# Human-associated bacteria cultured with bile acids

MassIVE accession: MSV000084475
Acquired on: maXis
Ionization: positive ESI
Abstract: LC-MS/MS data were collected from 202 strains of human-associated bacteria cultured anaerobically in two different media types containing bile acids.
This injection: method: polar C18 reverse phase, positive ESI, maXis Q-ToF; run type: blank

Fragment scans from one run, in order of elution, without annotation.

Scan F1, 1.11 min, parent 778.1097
strong (>30%): 157.0830
medium (5-30%): 97.0361 158.0902 336.8784 357.8498 416.8559 424.8727 494.8887 568.6974 576.7573 608.7690 618.7232 621.6202 622.0172 642.8242 654.2978 655.9547 684.8707 694.6057 697.9840 703.9728 705.9711 712.6829 721.9856 774.9617

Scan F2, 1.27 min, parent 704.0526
strong (>30%): 644.0078
medium (5-30%): 411.9507 466.8646 474.8336 483.8502 491.5789 494.2172 540.6835 578.7485 603.0174 617.9634 622.9955 637.9741 638.8361 639.9755 643.9438 645.0141 650.5238 655.9856

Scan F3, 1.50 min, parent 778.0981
strong (>30%): 157.0838
medium (5-30%): 158.0842 370.0663 386.9401 518.0121 570.7439 572.9431 599.9422 602.0172 604.7328 622.0350 660.2211 671.6277 677.9138 693.9777 695.9482

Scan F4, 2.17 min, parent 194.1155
strong (>30%): 107.0503 135.0440
medium (5-30%): 77.0441 82.9332 84.9564 98.0658 101.9539 118.9428 118.9630 137.0461 150.0179 156.9728 161.1104 163.0063 165.8968 171.9657 178.9192 179.9369 194.1188
weak (<5%): 92.9002 108.9504 109.0287 132.9005 136.0466 147.9541 153.9758 158.9334 170.9431

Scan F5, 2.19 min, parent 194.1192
strong (>30%): 107.0492 135.0432
medium (5-30%): 82.9403 84.9620 101.9314 118.9470 129.0687 133.0638 136.0484 158.9869 194.1171
weak (<5%): 77.0396 107.9562 108.0537 110.0584 113.9643 116.9658 121.9519 123.0901 136.9516 138.9640 141.9717 144.9904 152.8997 155.0000 176.0763 178.9209 188.9263

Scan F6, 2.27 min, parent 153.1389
strong (>30%): 153.1416
medium (5-30%): 90.9487 96.0793 98.0831 101.9465 113.9610 125.1053 131.9739 141.9689
weak (<5%): 104.0078

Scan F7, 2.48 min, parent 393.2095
strong (>30%): 393.2074
medium (5-30%): 84.0775 84.9563 98.0580 120.0839 129.1037 131.9707 165.1055 188.8727 189.0223 237.0411 238.9144 250.8874 256.8901 257.0490 289.1703 293.9523 297.6797 303.1178 303.8225 309.0743 309.1491 325.8763 330.9124 330.9965 344.8971 351.0221 390.3369

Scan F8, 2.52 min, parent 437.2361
strong (>30%): 437.2312
medium (5-30%): 88.0795 119.9587 120.0802 125.0726 129.0939 157.0149 177.0516 183.0964 191.0810 194.9064 198.1283 214.9172 224.9396 231.1172 244.9686 245.0298 248.9962 265.9530 276.8454 286.8461 297.7943 302.0395 319.8014 332.9858 338.9143 340.1060 380.8330

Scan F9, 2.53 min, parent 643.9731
strong (>30%): 240.1691 352.8176 377.1852 398.9977 455.2258 461.7981 477.8633 492.9607 515.6650 566.0209 582.9938 602.0242 622.0410
medium (5-30%): 136.0746 325.1837 340.1857 346.8058 429.8393 437.9532 515.2405 532.7781 534.8865 540.8052 603.0120 604.0042 611.9779 623.0211

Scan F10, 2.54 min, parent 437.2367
strong (>30%): 437.2333
medium (5-30%): 84.0830 122.9732 150.9579 158.0929 204.9348 221.0607 223.0427 224.9447 242.0527 242.1213 254.9072 273.0548 283.1071 284.8848 291.9773 292.9229 303.9815 304.8460 312.8109 320.8769 336.8104 346.9474 348.9566 360.9259 409.1812
weak (<5%): 309.9818 335.8013

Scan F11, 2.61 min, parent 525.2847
strong (>30%): 525.2888
medium (5-30%): 80.9472 86.0586 152.0546 162.9628 188.9784 206.9223 222.9855 226.9569 228.1568 258.9117 270.9044 274.9263 312.3787 325.6844 336.0331 360.7859 366.9485 392.0245 397.1089 410.1608 431.8432 432.8166 437.6802 441.2833 455.3544 476.1607 494.8062

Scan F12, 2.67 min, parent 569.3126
strong (>30%): 569.3162
medium (5-30%): 103.0509 125.0343 126.0713 134.0610 136.0752 168.9025 211.1648 225.0902 229.1135 245.9368 273.9345 318.8569 329.0233 362.8831 370.8683 381.1393 388.9147 393.2879 398.8969 411.0757 423.2670 425.4214 464.9204 484.7520 490.7620 497.6736
weak (<5%): 419.2490
